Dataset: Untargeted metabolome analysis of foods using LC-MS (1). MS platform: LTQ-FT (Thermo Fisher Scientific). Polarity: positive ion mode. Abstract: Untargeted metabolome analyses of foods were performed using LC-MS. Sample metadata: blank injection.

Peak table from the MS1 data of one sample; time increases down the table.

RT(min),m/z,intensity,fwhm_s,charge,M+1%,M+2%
105.18,286.906,4.7e3,10,-,-,-
105.18,423.206,4.5e3,5,-,-,-
105.18,483.721,4.5e3,25,-,-,-
105.18,615.792,4.4e3,25,-,-,-
105.18,482.100,4.1e3,25,-,-,-
105.18,845.075,4.0e3,23,-,-,-
105.18,480.488,3.8e3,23,-,-,-
105.18,751.770,3.7e3,11,-,-,-
105.18,479.847,3.6e3,25,-,-,-
105.18,518.087,3.6e3,23,-,-,-
105.18,518.461,3.6e3,25,-,-,-
105.18,483.071,3.5e3,25,-,-,-
105.18,502.255,3.5e3,10,-,-,-
105.18,841.119,3.5e3,25,-,-,-
105.18,1111.928,3.4e3,14,-,-,-
105.18,450.504,3.2e3,25,-,-,-
105.18,480.168,3.1e3,20,-,-,-
105.18,520.337,3.1e3,21,-,-,-
105.18,559.446,3.1e3,25,-,-,-
105.18,482.423,3.1e3,33,-,-,-
105.18,561.631,2.9e3,23,-,-,-
105.18,562.510,2.9e3,23,-,-,-
105.21,1124.106,6.2e3,25,-,-,-
105.21,610.562,5.6e3,25,-,-,-
105.21,353.832,4.9e3,12,-,-,-
105.21,518.835,4.4e3,25,-,-,-
105.21,437.258,4.4e3,10,-,-,-
105.21,613.689,4.1e3,23,-,-,-
105.21,1104.903,3.8e3,11,-,-,-
105.21,1348.911,3.8e3,26,-,-,-
105.21,286.881,3.3e3,8,-,-,-
105.21,519.585,3.2e3,23,-,-,-
105.21,195.087,3.2e3,17,-,-,-
105.21,840.136,3.1e3,23,-,-,-
105.21,224.011,3.0e3,10,-,-,-
105.24,1127.633,6.4e3,25,-,-,-
105.24,370.835,5.9e3,10,-,-,-
105.24,1122.352,5.3e3,25,-,-,-
105.24,1125.867,5.1e3,25,-,-,-
105.24,460.395,4.2e3,18,-,-,-
105.24,690.579,4.1e3,10,-,-,-
105.24,674.480,3.6e3,25,-,-,-
105.24,282.910,3.6e3,16,-,-,-
105.26,552.472,6.6e3,13,-,-,-
105.26,520.736,6.3e3,16,-,-,-
105.26,394.625,5.3e3,18,-,-,-
105.26,403.808,3.2e3,16,-,-,-
105.29,552.502,3.7e3,7,-,-,-
105.29,429.733,3.0e3,16,-,-,-
105.29,592.414,3.0e3,21,-,-,-
105.32,613.878,5.9e3,12,-,-,-
105.35,690.608,6.8e3,11,-,-,-
105.38,789.225,5.2e3,15,-,-,-
105.38,424.975,3.6e3,19,-,-,-
105.44,453.785,4.7e3,16,-,-,-
105.47,690.563,4.8e3,12,-,-,-
105.47,613.837,4.7e3,16,-,-,-
105.47,552.456,3.1e3,9,-,-,-
105.47,325.210,2.9e3,7,-,-,-
105.47,596.637,2.9e3,14,-,-,-
105.47,471.795,2.9e3,19,-,-,-
